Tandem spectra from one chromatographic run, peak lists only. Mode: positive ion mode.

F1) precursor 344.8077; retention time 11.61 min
135.133|5%; 161.024|4%; 185.042|5%; 187.108|15%; 189.084|7%
191.018|6%; 197.091|4%; 199.137|5%; 201.119|7%; 203.097|5%
211.023|5%; 213.090|4%; 215.086|5%; 225.084|5%; 227.137|6%
229.141|11%; 235.056|11%; 237.086|8%; 241.138|5%; 247.104|4%
265.124|12%; 267.120|7%; 269.087|4%; 277.144|13%; 283.107|11%
285.170|9%; 287.042|4%; 289.176|4%; 295.126|51%; 307.105|9%
311.078|5%; 313.175|22%; 325.155|100%; 326.217|24%; 327.169|58%
328.184|5%

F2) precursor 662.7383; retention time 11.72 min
218.036|8%; 236.035|4%; 336.095|89%; 337.090|15%; 354.110|11%
449.162|25%; 450.163|6%; 481.165|3%; 549.216|100%; 550.213|24%
551.178|7%; 562.166|2%

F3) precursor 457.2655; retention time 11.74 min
170.949|20%; 185.053|17%; 214.959|22%; 223.047|27%; 228.022|24%
229.116|21%; 233.147|28%; 240.908|26%; 245.990|25%; 288.273|22%
315.181|17%; 315.369|16%; 330.055|21%; 367.149|18%; 373.870|21%
380.337|28%; 384.147|17%; 399.251|59%; 405.298|37%; 406.179|47%
407.993|32%; 410.178|23%; 412.064|66%; 413.336|24%; 414.078|58%
421.162|32%; 423.116|17%; 427.388|16%; 433.805|21%; 437.215|100%
438.154|46%; 439.325|81%; 440.346|75%; 441.123|31%; 447.731|46%
449.094|17%

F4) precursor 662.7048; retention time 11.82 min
218.109|20%; 219.130|5%; 287.049|3%; 308.169|4%; 336.091|96%
337.103|19%; 354.078|8%; 357.174|3%; 449.189|24%; 450.135|7%
477.187|3%; 481.108|4%; 495.198|10%; 496.133|3%; 535.154|5%
545.126|3%; 549.228|100%; 550.200|18%; 551.240|35%; 552.202|8%
579.172|3%; 582.303|3%; 607.255|20%; 608.224|5%; 614.798|3%
617.112|3%; 627.131|5%; 629.096|8%; 630.155|8%; 631.131|5%
632.081|3%; 643.217|15%; 644.274|6%; 644.957|5%; 645.242|7%
646.220|7%

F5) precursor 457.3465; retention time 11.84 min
216.960|13%; 252.804|14%; 274.970|37%; 289.147|13%; 309.017|15%
315.153|16%; 316.178|20%; 317.238|15%; 319.053|13%; 337.098|25%
342.846|14%; 343.140|30%; 349.241|14%; 371.088|17%; 375.040|17%
382.033|25%; 399.195|33%; 407.245|21%; 411.078|51%; 411.955|38%
413.058|22%; 413.432|14%; 413.978|20%; 423.198|18%; 425.273|35%
427.168|21%; 428.191|20%; 431.710|13%; 436.109|14%; 437.152|74%
438.094|26%; 438.319|54%; 439.217|100%; 439.994|25%; 440.314|24%
441.482|34%

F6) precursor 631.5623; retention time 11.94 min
224.949|6%; 254.992|5%; 265.102|5%; 272.949|7%; 331.170|6%
332.067|5%; 333.067|7%; 335.066|9%; 341.216|8%; 397.014|5%
441.117|5%; 453.000|8%; 454.037|8%; 541.110|5%; 549.335|5%
553.068|5%; 555.071|13%; 565.177|11%; 573.942|6%; 577.140|5%
581.113|9%; 583.153|15%; 585.029|8%; 586.109|5%; 595.063|22%
596.094|7%; 597.142|17%; 598.120|10%; 599.106|5%; 603.216|6%
607.522|5%; 612.114|13%; 612.482|5%; 613.120|100%; 614.105|30%
615.094|33%

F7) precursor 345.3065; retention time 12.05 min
119.079|5%; 133.100|4%; 145.075|5%; 147.003|10%; 149.027|6%
161.056|4%; 187.086|10%; 189.119|13%; 191.101|15%; 199.156|6%
201.089|14%; 203.077|22%; 207.049|4%; 211.012|5%; 225.094|7%
235.145|13%; 237.054|7%; 238.084|4%; 239.072|6%; 240.074|4%
244.933|7%; 253.083|14%; 263.050|3%; 267.184|8%; 271.079|8%
277.133|18%; 278.095|5%; 285.055|8%; 289.081|5%; 295.122|93%
296.078|15%; 309.125|8%; 313.146|42%; 314.167|10%; 327.146|100%
328.152|23%

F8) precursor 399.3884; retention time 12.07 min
189.982|2%; 201.120|2%; 208.999|100%; 209.986|7%; 229.089|4%
255.038|3%; 311.259|5%; 325.101|3%; 354.073|2%; 356.111|6%
367.158|12%; 368.122|3%; 380.118|3%; 381.226|3%; 382.101|15%

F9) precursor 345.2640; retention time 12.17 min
123.028|6%; 135.107|7%; 137.063|5%; 145.008|5%; 147.069|6%
149.037|6%; 155.033|7%; 187.057|8%; 189.054|16%; 191.081|16%
196.911|7%; 199.075|6%; 201.060|10%; 203.090|13%; 205.100|7%
211.065|5%; 213.052|5%; 225.078|6%; 235.035|14%; 237.119|13%
239.101|5%; 245.017|7%; 253.069|9%; 267.080|8%; 271.084|6%
277.167|16%; 285.178|12%; 293.140|6%; 295.092|82%; 296.158|7%
309.130|8%; 311.166|11%; 313.134|70%; 325.189|14%; 327.173|100%
328.124|8%

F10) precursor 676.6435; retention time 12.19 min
196.117|3%; 218.083|8%; 232.083|5%; 236.105|4%; 336.126|82%
337.108|15%; 338.142|3%; 350.152|38%; 351.139|5%; 354.154|8%
368.247|3%; 449.205|12%; 450.169|5%; 463.188|20%; 463.289|3%
464.267|6%; 481.200|3%; 549.215|41%; 550.206|10%; 551.227|4%
563.210|100%; 564.202|27%; 565.255|4%

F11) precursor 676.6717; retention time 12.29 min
218.088|16%; 232.109|8%; 275.159|3%; 336.120|81%; 337.118|18%
338.132|3%; 350.090|31%; 351.081|8%; 352.191|3%; 354.055|5%
354.235|4%; 368.143|7%; 403.198|4%; 449.261|13%; 457.147|3%
463.215|29%; 464.225|7%; 481.205|10%; 549.211|41%; 549.950|4%
550.190|12%; 563.221|100%; 564.249|17%; 565.243|6%; 577.166|4%
595.119|4%; 596.163|4%; 643.083|4%; 645.096|3%; 647.321|7%
653.057|3%; 656.828|3%; 657.225|11%; 658.349|5%; 659.248|11%
661.383|4%

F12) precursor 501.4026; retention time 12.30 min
222.741|34%; 226.011|40%; 243.116|42%; 276.991|35%; 315.110|33%
344.147|36%; 369.166|41%; 387.120|34%; 397.209|32%; 400.064|53%
413.180|34%; 420.094|44%; 425.349|52%; 427.200|37%; 429.287|49%
441.166|61%; 443.293|67%; 445.211|33%; 454.982|76%; 455.157|55%
455.385|56%; 456.405|35%; 457.270|44%; 464.086|52%; 467.281|92%
469.158|42%; 470.096|43%; 471.017|64%; 477.523|33%; 478.334|37%
481.092|43%; 483.032|50%; 485.180|35%; 485.558|42%; 493.088|100%
495.559|71%

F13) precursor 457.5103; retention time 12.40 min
186.991|14%; 218.272|15%; 229.178|16%; 255.959|19%; 281.258|15%
283.077|41%; 310.209|31%; 315.074|19%; 315.959|26%; 316.973|18%
328.115|12%; 337.959|22%; 375.053|33%; 377.147|18%; 399.289|15%
400.089|16%; 407.107|41%; 407.290|21%; 410.185|18%; 411.353|51%
412.162|19%; 414.189|18%; 416.486|20%; 423.241|14%; 425.244|21%
430.915|18%; 438.114|37%; 439.266|100%; 440.178|21%; 441.233|34%
446.084|17%; 447.335|27%; 447.805|19%; 449.056|19%; 449.244|16%
450.147|27%

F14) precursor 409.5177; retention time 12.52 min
123.115|3%; 133.061|3%; 169.012|3%; 170.997|5%; 173.061|5%
175.061|5%; 187.116|3%; 196.044|3%; 199.020|10%; 211.087|61%
212.083|12%; 213.039|5%; 223.030|3%; 225.012|4%; 237.027|4%
241.057|4%; 249.015|3%; 251.151|9%; 253.092|6%; 254.014|3%
265.070|6%; 267.098|11%; 268.063|3%; 269.083|100%; 270.093|12%
271.177|3%; 281.121|3%; 283.201|6%; 284.082|5%; 285.104|10%
303.010|4%; 321.038|4%; 339.214|6%; 391.220|30%; 392.202|7%
393.272|3%

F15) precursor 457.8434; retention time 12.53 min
148.939|5%; 167.022|7%; 191.071|10%; 219.085|4%; 223.054|4%
227.137|5%; 245.105|8%; 260.972|7%; 283.084|4%; 307.272|4%
315.108|100%; 317.074|10%; 331.175|4%; 333.154|38%; 333.791|11%
341.741|4%; 361.022|5%; 375.995|4%; 377.099|8%; 383.206|5%
399.088|5%; 406.783|4%; 407.222|9%; 409.345|5%; 410.222|4%
411.148|5%; 413.147|8%; 414.056|4%; 419.117|7%; 425.206|24%
426.899|5%; 438.134|6%; 439.244|37%; 440.214|5%; 441.217|10%
442.965|5%

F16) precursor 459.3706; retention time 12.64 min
161.022|13%; 176.928|12%; 219.116|22%; 234.116|12%; 271.271|11%
313.225|33%; 315.137|83%; 316.113|45%; 333.211|62%; 337.092|24%
339.244|32%; 345.053|12%; 361.199|11%; 376.088|100%; 377.171|12%
378.095|20%; 383.147|12%; 399.278|13%; 405.095|33%; 411.242|46%
413.132|30%; 415.034|25%; 416.297|21%; 421.084|20%; 421.474|27%
422.209|17%; 424.119|44%; 425.080|16%; 429.209|15%; 432.117|16%
439.193|24%; 440.362|36%; 440.713|38%; 441.180|45%; 451.085|11%
457.303|16%

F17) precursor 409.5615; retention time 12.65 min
157.072|6%; 162.145|6%; 173.088|7%; 175.108|7%; 189.866|5%
196.992|8%; 201.065|6%; 209.008|7%; 211.031|63%; 212.044|8%
213.138|6%; 215.035|7%; 217.034|5%; 223.072|10%; 225.076|11%
241.062|18%; 245.091|8%; 251.158|11%; 252.966|8%; 265.164|5%
266.086|7%; 267.099|17%; 269.082|100%; 270.113|15%; 283.101|28%
284.171|7%; 285.126|10%; 307.226|6%; 311.069|5%; 321.183|10%
351.133|5%; 359.202|8%; 390.243|13%; 391.181|49%; 392.310|6%
393.306|5%

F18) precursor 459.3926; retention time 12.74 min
155.007|5%; 221.143|16%; 284.227|7%; 284.803|6%; 300.867|7%
301.274|7%; 315.159|88%; 316.186|26%; 317.220|15%; 332.084|6%
333.179|19%; 376.107|73%; 377.142|24%; 378.095|14%; 380.740|7%
397.247|14%; 398.212|8%; 400.084|7%; 404.084|9%; 411.084|6%
412.188|7%; 415.135|9%; 416.161|5%; 425.231|21%; 426.272|12%
427.230|6%; 429.160|8%; 433.184|10%; 439.386|10%; 439.715|7%
440.305|15%; 441.189|5%; 441.479|5%; 443.306|7%; 448.209|5%
457.250|100%

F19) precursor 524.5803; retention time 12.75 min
239.978|37%; 285.063|22%; 296.018|41%; 313.148|70%; 324.172|24%
327.154|100%; 337.020|20%; 349.178|23%; 359.160|28%; 360.112|43%
372.741|21%; 383.263|24%; 391.218|54%; 423.239|34%; 425.338|20%
434.040|21%; 435.377|27%; 438.190|30%; 448.292|24%; 449.118|38%
465.156|26%; 479.308|61%; 482.087|38%; 484.442|20%; 491.951|20%
493.202|91%; 496.059|25%; 503.099|32%; 505.155|44%; 505.327|32%
506.222|38%; 507.121|59%; 507.265|27%; 507.666|29%; 508.065|54%
508.326|21%

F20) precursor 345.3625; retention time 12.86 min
109.066|4%; 119.034|5%; 121.071|6%; 122.994|4%; 145.016|4%
147.035|9%; 149.137|5%; 163.003|4%; 173.039|5%; 175.074|5%
187.158|9%; 189.123|16%; 191.088|14%; 201.036|22%; 203.087|18%
211.081|4%; 221.022|8%; 223.053|4%; 227.208|5%; 235.066|16%
237.039|10%; 243.041|5%; 257.099|4%; 263.153|5%; 267.084|6%
277.174|10%; 285.132|4%; 295.094|82%; 296.171|4%; 299.102|5%
309.197|9%; 313.145|35%; 314.064|5%; 325.297|5%; 327.166|100%
328.168|10%

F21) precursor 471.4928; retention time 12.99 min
185.053|43%; 214.928|46%; 228.991|35%; 255.178|34%; 270.183|64%
271.260|70%; 320.210|37%; 321.180|31%; 326.974|55%; 337.042|59%
339.087|39%; 362.187|32%; 370.397|31%; 371.022|33%; 393.209|34%
397.166|37%; 406.132|43%; 410.176|54%; 411.272|75%; 421.166|68%
424.200|32%; 425.141|100%; 427.085|57%; 435.272|31%; 438.059|30%
439.234|64%; 444.807|40%; 447.304|32%; 448.241|47%; 448.659|64%
453.268|54%; 454.123|67%; 454.358|31%; 461.340|33%; 462.084|49%
467.960|68%

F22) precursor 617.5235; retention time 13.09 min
230.991|56%; 256.178|36%; 258.212|38%; 263.161|38%; 281.113|56%
295.224|43%; 337.253|51%; 339.252|55%; 379.273|42%; 390.982|30%
401.299|47%; 425.311|29%; 468.178|48%; 469.835|29%; 476.313|29%
501.360|39%; 527.335|36%; 541.358|54%; 554.179|29%; 559.204|83%
559.581|53%; 567.365|36%; 572.288|51%; 573.242|42%; 580.338|32%
585.173|33%; 589.180|59%; 590.053|34%; 593.982|42%; 596.585|40%
598.242|37%; 598.773|30%; 599.438|34%; 600.203|100%; 601.117|35%
601.354|64%

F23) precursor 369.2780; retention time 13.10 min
148.997|2%; 151.082|6%; 161.095|4%; 163.139|3%; 173.003|3%
175.047|4%; 176.949|15%; 185.092|3%; 187.053|5%; 199.127|3%
215.147|4%; 217.036|3%; 227.113|5%; 229.022|11%; 239.008|2%
243.107|5%; 245.111|5%; 259.046|5%; 267.234|6%; 269.201|6%
271.160|4%; 273.051|5%; 285.084|6%; 287.003|3%; 295.169|5%
299.115|5%; 313.179|9%; 323.212|45%; 324.156|12%; 324.357|2%
325.201|10%; 333.189|6%; 335.097|3%; 349.414|3%; 351.187|100%
352.176|23%

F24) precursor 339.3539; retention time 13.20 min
121.085|2%; 125.074|3%; 126.944|3%; 137.114|3%; 139.053|5%
149.082|3%; 153.103|2%; 157.049|3%; 163.137|3%; 167.145|2%
171.044|3%; 177.073|3%; 181.063|3%; 185.080|7%; 195.071|4%
199.082|6%; 205.240|2%; 206.144|3%; 209.152|4%; 219.097|3%
223.133|5%; 227.126|8%; 237.167|6%; 241.093|11%; 251.165|3%
252.188|2%; 255.238|8%; 269.182|8%; 283.224|5%; 303.249|33%
304.287|11%; 320.668|2%; 321.262|100%; 322.251|19%

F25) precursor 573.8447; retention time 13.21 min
213.053|9%; 252.053|15%; 273.053|9%; 276.112|25%; 280.206|43%
281.233|12%; 294.148|14%; 313.110|11%; 376.351|10%; 393.249|14%
395.332|7%; 405.991|12%; 409.217|9%; 411.268|8%; 417.453|7%
429.209|8%; 433.272|7%; 445.148|14%; 457.397|9%; 485.244|8%
496.084|7%; 498.303|8%; 515.362|13%; 527.383|11%; 528.525|9%
534.178|13%; 538.449|49%; 539.426|24%; 539.600|24%; 543.328|9%
544.346|24%; 554.356|15%; 555.330|22%; 556.454|100%; 557.459|64%
563.367|9%

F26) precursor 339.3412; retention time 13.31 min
149.069|19%; 159.088|13%; 161.035|7%; 163.111|16%; 171.111|7%
177.173|6%; 184.139|9%; 184.998|7%; 187.053|7%; 191.147|12%
193.134|10%; 195.054|6%; 209.019|6%; 213.068|5%; 223.045|9%
227.095|8%; 229.106|5%; 238.147|5%; 239.038|8%; 241.143|10%
253.239|5%; 254.961|8%; 255.214|24%; 265.200|9%; 268.045|7%
279.174|5%; 279.991|7%; 281.207|13%; 281.960|9%; 296.216|5%
303.245|17%; 309.297|22%; 321.201|100%; 322.230|14%; 323.262|5%
336.147|6%

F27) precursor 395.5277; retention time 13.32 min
138.966|5%; 183.151|7%; 185.959|5%; 213.173|5%; 269.192|6%
296.005|5%; 332.377|6%; 332.992|6%; 340.379|5%; 352.302|6%
353.775|10%; 354.145|46%; 355.045|8%; 360.178|10%; 360.764|10%
366.986|7%; 367.223|7%; 367.818|9%; 372.025|62%; 372.456|90%
372.845|100%; 373.227|52%; 373.686|12%; 374.170|40%; 374.778|21%
375.088|16%; 375.687|8%; 376.299|22%; 376.861|9%; 377.319|25%
378.245|5%; 389.905|6%; 390.843|6%; 391.387|10%; 391.831|7%
393.066|7%

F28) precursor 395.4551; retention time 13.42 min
188.084|28%; 211.077|18%; 230.105|24%; 231.109|41%; 237.084|23%
254.053|18%; 267.159|24%; 268.136|29%; 269.157|46%; 282.179|23%
293.161|57%; 302.031|32%; 311.256|47%; 314.024|19%; 325.191|25%
349.144|20%; 352.272|57%; 354.186|27%; 357.300|20%; 366.149|51%
371.013|39%; 371.369|21%; 371.805|21%; 372.090|25%; 372.751|67%
373.285|40%; 373.808|25%; 374.255|52%; 375.937|41%; 376.223|28%
377.060|100%; 377.362|45%; 378.281|39%; 380.384|20%; 392.084|35%
392.866|20%

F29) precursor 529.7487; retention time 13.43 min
251.103|26%; 270.948|30%; 272.978|35%; 333.142|46%; 397.256|35%
411.274|61%; 439.171|44%; 466.991|32%; 469.232|54%; 471.208|45%
471.576|29%; 483.302|100%; 492.588|30%; 493.297|28%; 493.930|57%
495.152|25%; 497.027|26%; 501.369|27%; 506.434|49%; 506.922|78%
507.131|28%; 507.418|40%; 507.771|48%; 508.037|31%; 508.298|36%
508.705|68%; 509.209|44%; 509.575|52%; 509.918|41%; 510.274|54%
510.463|42%; 511.364|54%; 512.447|63%; 513.313|37%; 515.374|25%
518.047|30%

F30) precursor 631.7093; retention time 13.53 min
283.053|19%; 325.042|38%; 329.272|26%; 350.241|19%; 357.329|29%
387.036|21%; 391.074|52%; 394.022|27%; 397.258|22%; 401.198|100%
417.118|19%; 425.305|18%; 439.293|21%; 455.280|20%; 457.250|25%
469.277|22%; 497.216|30%; 515.231|37%; 521.273|21%; 544.272|24%
561.210|41%; 573.265|47%; 581.176|31%; 586.152|28%; 587.445|19%
590.928|24%; 593.303|18%; 595.334|34%; 598.349|32%; 606.835|27%
609.616|29%; 612.204|37%; 615.357|88%; 616.255|25%; 616.872|22%
623.303|23%

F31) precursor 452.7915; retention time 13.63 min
172.109|7%; 184.174|6%; 184.892|2%; 186.839|3%; 244.271|4%
295.136|2%; 310.306|14%; 312.334|100%; 313.380|23%; 341.176|2%
365.224|3%; 411.240|2%; 417.247|3%; 419.235|3%; 421.147|2%
435.044|3%; 435.264|3%; 435.937|2%

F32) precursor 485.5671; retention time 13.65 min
169.085|44%; 200.112|46%; 201.772|24%; 217.217|26%; 227.099|37%
228.191|100%; 236.897|23%; 255.136|75%; 256.182|63%; 270.293|40%
272.044|47%; 283.199|27%; 289.022|26%; 300.172|32%; 311.207|75%
321.211|28%; 325.022|26%; 347.931|43%; 361.116|33%; 377.117|26%
387.899|26%; 392.744|47%; 411.241|35%; 413.147|39%; 425.928|29%
434.179|30%; 438.222|38%; 439.053|70%; 448.209|31%; 450.241|24%
456.350|29%; 462.084|25%; 466.205|60%; 466.479|24%; 469.198|40%
477.731|25%

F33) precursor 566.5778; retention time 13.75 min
341.263|86%; 342.245|14%; 343.214|5%; 359.249|4%; 385.728|6%
386.252|3%; 386.744|5%; 387.194|100%; 387.682|39%; 388.179|43%
388.674|15%; 389.179|9%; 415.082|5%; 416.174|3%; 417.102|5%
433.098|3%; 507.210|8%; 509.142|3%; 510.146|2%

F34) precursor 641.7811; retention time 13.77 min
305.116|11%; 321.021|8%; 341.205|31%; 341.340|9%; 342.327|13%
353.104|10%; 359.117|13%; 380.463|8%; 395.293|11%; 401.351|12%
417.138|13%; 429.323|9%; 431.300|12%; 433.323|10%; 447.194|18%
457.216|9%; 460.326|11%; 461.268|21%; 462.234|71%; 462.740|11%
463.683|15%; 489.253|46%; 490.367|8%; 507.228|100%; 508.267|26%
545.241|10%; 594.553|11%; 597.234|11%; 607.556|8%; 621.260|10%
623.298|17%; 623.538|9%; 624.206|10%; 625.260|37%; 637.283|13%
639.349|12%

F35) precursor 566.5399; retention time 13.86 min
177.025|10%; 220.975|4%; 237.097|8%; 250.027|5%; 285.137|24%
312.183|4%; 313.139|6%; 327.060|14%; 341.276|41%; 342.229|6%
357.217|11%; 359.384|5%; 385.709|5%; 387.184|55%; 387.661|20%
388.193|18%; 388.721|13%; 413.142|4%; 419.143|5%; 463.031|4%
468.147|4%; 470.965|5%; 491.162|5%; 503.328|9%; 507.308|5%
508.149|5%; 519.367|19%; 521.214|12%; 522.181|5%; 530.060|5%
537.947|4%; 547.263|14%; 548.318|10%; 549.349|23%; 550.281|12%
551.326|100%

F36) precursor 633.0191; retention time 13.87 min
231.096|4%; 254.866|3%; 255.245|4%; 333.124|5%; 351.183|4%
369.146|6%; 371.140|5%; 372.054|5%; 402.114|5%; 405.113|4%
453.210|4%; 459.283|5%; 467.053|4%; 497.197|4%; 499.166|4%
531.160|4%; 542.151|4%; 547.272|3%; 573.302|4%; 575.571|11%
577.194|7%; 586.034|4%; 587.008|5%; 591.523|4%; 598.301|5%
599.357|7%; 601.176|72%; 602.198|26%; 603.224|8%; 613.102|14%
614.096|7%; 614.311|7%; 615.285|7%; 615.589|5%; 616.262|6%
631.367|100%

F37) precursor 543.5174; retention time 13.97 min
256.147|37%; 270.053|28%; 301.085|21%; 323.235|36%; 331.209|20%
332.240|39%; 336.178|20%; 347.160|21%; 351.866|38%; 355.166|34%
368.991|31%; 371.239|22%; 373.216|19%; 399.209|33%; 409.240|23%
425.272|43%; 430.330|27%; 452.084|22%; 468.777|25%; 474.836|24%
485.345|59%; 486.344|24%; 498.274|47%; 500.060|37%; 508.033|24%
511.616|20%; 511.993|21%; 513.302|23%; 523.916|86%; 524.988|100%
525.343|35%; 525.870|32%; 534.147|47%; 535.366|29%; 541.451|91%
541.909|47%

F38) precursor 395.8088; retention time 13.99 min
149.141|3%; 185.130|3%; 197.095|3%; 199.100|4%; 213.148|4%
223.127|2%; 225.173|3%; 227.069|5%; 231.143|3%; 237.108|5%
241.114|6%; 251.108|17%; 253.141|6%; 254.102|3%; 255.204|3%
268.150|5%; 269.163|34%; 270.156|5%; 271.161|8%; 279.140|4%
283.149|4%; 293.165|37%; 294.197|6%; 297.200|7%; 307.211|20%
308.164|3%; 311.177|100%; 312.179|9%; 321.108|3%; 325.158|14%
335.199|6%; 337.258|7%; 349.254|3%; 376.382|4%; 377.239|86%
378.260|15%

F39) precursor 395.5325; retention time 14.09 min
185.018|3%; 197.103|4%; 199.097|4%; 213.144|5%; 223.075|3%
227.036|5%; 229.126|3%; 231.116|5%; 237.128|7%; 241.082|6%
251.094|23%; 252.142|6%; 253.134|12%; 265.173|5%; 269.106|30%
270.112|4%; 271.177|10%; 279.198|5%; 283.208|5%; 293.122|34%
294.153|6%; 297.118|7%; 298.082|4%; 307.207|18%; 308.252|4%
311.139|100%; 312.136|27%; 313.177|3%; 322.145|2%; 324.201|2%
325.162|16%; 326.247|4%; 335.233|6%; 337.237|6%; 377.212|61%
378.239|19%

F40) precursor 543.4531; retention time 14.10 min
205.991|31%; 234.045|26%; 261.996|18%; 271.115|14%; 272.049|26%
283.077|19%; 287.166|16%; 325.011|17%; 339.143|14%; 355.082|14%
360.772|14%; 367.151|17%; 375.180|15%; 404.121|15%; 426.140|15%
483.166|16%; 485.242|20%; 499.046|14%; 500.027|60%; 500.949|18%
507.304|20%; 509.461|15%; 512.170|34%; 513.238|26%; 513.960|65%
514.866|18%; 524.006|100%; 524.535|22%; 524.948|26%; 525.267|14%
526.144|26%; 526.827|40%; 527.129|14%; 527.925|26%; 534.428|21%
536.210|14%

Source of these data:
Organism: Fungi
Acquired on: amaZon X
Preparation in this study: Crude extracts of fungal strains in pure culture analysed by UPLC-ESI-MS/MS on an amaZon X ion trap.
Study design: Crude extracts of many fungal strains isolated from plant root endosphere were profiled by UPLC-ESI-MS/MS for chemotaxonomy. Each run is a different strain in pure culture.
Setting: root endosphere isolate
Method: UPLC-ESI-MS/MS, amaZon X
Material: crude extract of pure fungal culture
Title: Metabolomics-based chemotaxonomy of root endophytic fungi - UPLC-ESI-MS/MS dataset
